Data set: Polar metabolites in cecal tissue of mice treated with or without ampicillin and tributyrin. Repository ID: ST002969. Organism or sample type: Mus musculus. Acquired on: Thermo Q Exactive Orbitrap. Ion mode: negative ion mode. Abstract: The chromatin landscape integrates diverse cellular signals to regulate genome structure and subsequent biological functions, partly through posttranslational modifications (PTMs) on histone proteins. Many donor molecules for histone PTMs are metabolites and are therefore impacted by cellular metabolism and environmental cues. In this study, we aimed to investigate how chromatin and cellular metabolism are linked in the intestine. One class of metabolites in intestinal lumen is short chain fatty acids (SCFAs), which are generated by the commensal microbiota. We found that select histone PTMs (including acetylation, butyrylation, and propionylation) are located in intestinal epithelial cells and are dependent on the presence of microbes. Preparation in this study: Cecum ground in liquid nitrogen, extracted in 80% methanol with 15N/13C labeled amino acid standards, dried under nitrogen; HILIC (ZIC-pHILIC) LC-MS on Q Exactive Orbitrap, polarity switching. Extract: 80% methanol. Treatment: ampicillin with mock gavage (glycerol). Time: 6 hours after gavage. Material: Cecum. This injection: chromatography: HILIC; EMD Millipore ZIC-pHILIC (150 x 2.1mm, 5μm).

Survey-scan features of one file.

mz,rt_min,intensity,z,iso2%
547.170,14.67,1.1e5,1,-
858.161,14.67,1.0e5,1,9
511.055,14.67,9.9e4,1,-
544.156,14.67,9.1e4,-,-
510.058,14.67,6.8e4,-,-
755.110,14.67,5.1e4,-,-
308.079,14.69,4.1e5,1,-
84.009,14.69,3.1e5,-,-
395.064,14.69,2.6e5,1,-
107.036,14.69,1.9e5,-,-
235.022,14.69,1.5e5,-,-
413.074,14.69,1.0e5,-,-
110.036,14.69,9.7e4,-,-
239.049,14.69,8.0e4,-,-
394.067,14.69,7.5e4,-,-
387.078,14.69,6.1e4,-,-
258.062,14.69,5.5e4,-,-
113.055,14.69,4.7e4,-,-
497.143,14.70,2.7e5,1,9
688.099,14.70,1.2e5,1,-
566.050,14.70,9.3e4,1,-
496.146,14.70,6.7e4,-,-
618.194,14.70,4.6e4,-,-
240.045,14.72,3.1e5,-,-
72.009,14.72,2.5e5,-,-
348.061,14.72,7.4e4,-,-
145.052,14.72,6.3e4,-,-
92.026,14.72,5.9e4,-,-
542.114,14.73,2.6e5,1,4
550.100,14.73,2.4e5,1,5
619.190,14.73,1.9e5,1,6
508.155,14.73,1.6e5,1,4
837.198,14.73,9.1e4,1,-
519.157,14.73,7.7e4,1,47
538.083,14.73,7.6e4,-,-
707.206,14.73,7.3e4,-,-
563.183,14.73,6.9e4,1,-
549.105,14.73,6.6e4,-,-
440.109,14.73,4.6e4,-,-
699.221,14.73,4.5e4,-,-
293.099,14.75,3.4e5,-,-
108.043,14.75,2.9e5,-,-
75.009,14.75,2.9e5,-,-
483.043,14.76,1.8e5,1,5
630.202,14.76,1.3e5,1,-
640.163,14.76,1.0e5,1,7
482.047,14.76,8.9e4,-,-
583.114,14.76,5.4e4,1,-
173.045,14.78,2.0e5,-,-
390.081,14.78,1.1e5,-,-
203.067,14.78,8.1e4,-,-
288.053,14.78,7.7e4,-,-
303.062,14.78,6.6e4,-,-
100.004,14.78,6.2e4,-,-
137.024,14.78,4.7e4,-,-
718.218,14.79,2.3e5,1,12
471.070,14.79,8.1e4,1,-
688.173,14.79,7.1e4,1,18
762.209,14.79,6.6e4,1,-
569.098,14.79,6.1e4,1,-
371.083,14.81,4.3e5,1,-
382.550,14.81,3.0e5,2,-
189.004,14.81,2.2e5,-,-
241.012,14.81,6.6e4,-,-
372.052,14.81,6.0e4,-,-
850.226,14.82,2.1e5,1,8
838.135,14.82,1.6e5,1,9
686.142,14.82,6.9e4,1,-
441.142,14.82,6.6e4,1,-
111.009,14.85,4.4e5,1,-
367.052,14.85,3.5e5,1,-
387.114,14.85,1.2e5,-,-
365.036,14.85,8.4e4,-,-
392.052,14.85,5.7e4,-,-
374.053,14.85,5.4e4,-,-
125.900,14.85,4.8e4,-,-
218.031,14.85,4.8e4,-,-
530.074,14.85,1.2e5,1,-
563.087,14.85,1.2e5,1,-
679.195,14.85,1.0e5,1,7
562.091,14.85,5.5e4,-,-
165.078,14.88,2.0e5,-,-
374.041,14.88,1.7e5,-,-
229.016,14.88,8.7e4,-,-
249.055,14.88,8.3e4,-,-
175.099,14.88,8.3e4,-,-
391.033,14.88,6.9e4,-,-
273.042,14.88,5.0e4,-,-
55.019,14.88,4.7e4,-,-
521.133,14.88,2.7e5,1,-
529.119,14.88,1.1e5,1,5
687.181,14.88,6.5e4,-,-
351.057,14.91,4.6e5,1,-
112.988,14.91,3.7e5,-,-
278.999,14.91,2.3e5,-,-
107.036,14.91,1.8e5,-,-
102.020,14.91,1.8e5,-,-
385.062,14.91,1.7e5,-,-
393.048,14.91,1.5e5,-,-
127.004,14.91,6.9e4,-,-
278.002,14.91,6.2e4,-,-
220.018,14.91,5.7e4,-,-
148.044,14.91,5.5e4,-,-
92.026,14.91,4.9e4,-,-
573.091,14.91,3.1e5,1,7
543.061,14.91,1.5e5,1,5
572.095,14.91,8.9e4,-,-
675.123,14.91,7.1e4,1,7
632.205,14.91,5.5e4,1,-
71.014,14.94,4.8e5,-,-
200.025,14.94,4.0e5,-,-
59.014,14.94,3.9e5,-,-
190.036,14.94,3.4e5,-,-
113.024,14.94,1.7e5,-,-
174.949,14.94,7.9e4,-,-
357.027,14.94,7.3e4,-,-
236.041,14.94,6.2e4,-,-
202.072,14.94,4.6e4,-,-
463.017,14.94,2.0e5,1,5
462.021,14.94,1.1e5,-,-
565.106,14.94,4.5e4,1,-
73.002,14.97,2.6e5,-,-
389.073,14.97,1.5e5,-,-
377.053,14.97,8.7e4,-,-
342.088,14.97,8.4e4,-,-
328.058,14.97,7.8e4,-,-
309.084,14.97,6.7e4,-,-
245.028,14.97,5.6e4,-,-
178.978,14.97,5.4e4,-,-
56.749,14.97,5.3e4,-,-
156.067,14.97,4.5e4,-,-
490.095,14.98,4.8e5,1,4
635.144,14.98,3.1e5,1,9
651.117,14.98,1.4e5,1,-
489.099,14.98,1.3e5,-,-
482.109,14.98,6.7e4,1,-
481.101,15.01,6.4e4,-,-
272.089,15.03,3.0e5,1,-
75.009,15.03,2.6e5,-,-
239.077,15.03,1.9e5,-,-
288.066,15.03,1.7e5,-,-
143.046,15.03,8.0e4,-,-
254.078,15.03,4.9e4,-,-
274.105,15.03,4.7e4,-,-
305.902,15.03,4.6e4,-,-
810.247,15.04,1.6e5,1,-
510.121,15.04,8.3e4,-,-
665.176,15.04,5.7e4,1,-
447.076,15.04,5.3e4,1,-
193.035,15.06,4.0e5,-,-
307.115,15.06,8.1e4,-,-
191.056,15.06,8.0e4,-,-
262.087,15.06,5.7e4,-,-
796.228,15.07,4.2e5,1,13
399.095,15.10,3.7e5,1,-
73.002,15.10,1.9e5,-,-
421.080,15.10,1.3e5,-,-
103.004,15.10,1.2e5,-,-
398.099,15.10,1.0e5,-,-
324.094,15.10,9.9e4,-,-
138.988,15.10,4.6e4,-,-
489.143,15.10,2.4e5,1,4
451.090,15.10,1.2e5,1,-
443.122,15.10,8.8e4,1,-
523.154,15.10,5.4e4,1,-
122.985,15.13,1.0e5,-,-
130.087,15.13,7.7e4,-,-
440.110,15.13,1.5e5,-,-
480.184,15.13,5.9e4,1,-
575.164,15.13,5.2e4,1,-
259.057,15.16,9.1e4,-,-
413.075,15.16,5.4e4,-,-
471.117,15.16,2.1e5,1,-
498.104,15.16,9.5e4,-,-
732.234,15.16,5.4e4,1,9
582.142,15.16,5.3e4,1,-
470.120,15.16,5.2e4,-,-
593.145,15.16,5.2e4,-,-
182.059,15.19,4.9e4,-,-
545.154,15.20,4.9e5,1,6
525.126,15.20,9.9e4,1,-
446.075,15.20,7.8e4,-,-
286.060,15.22,3.2e5,1,10
59.014,15.22,2.0e5,-,-
73.030,15.22,1.4e5,-,-
129.056,15.22,7.4e4,-,-
221.067,15.22,5.0e4,-,-
466.102,15.23,3.0e5,1,9
544.157,15.23,1.3e5,-,-
465.105,15.23,8.5e4,-,-
506.090,15.23,6.8e4,1,-
341.109,15.25,4.8e5,1,-
329.112,15.25,1.1e5,-,-
275.089,15.25,1.0e5,-,-
337.078,15.25,6.0e4,-,-
577.127,15.26,1.1e5,1,5
231.062,15.29,4.7e5,1,-
96.046,15.29,2.9e5,-,-
218.067,15.29,2.7e5,-,-
202.036,15.29,2.6e5,-,-
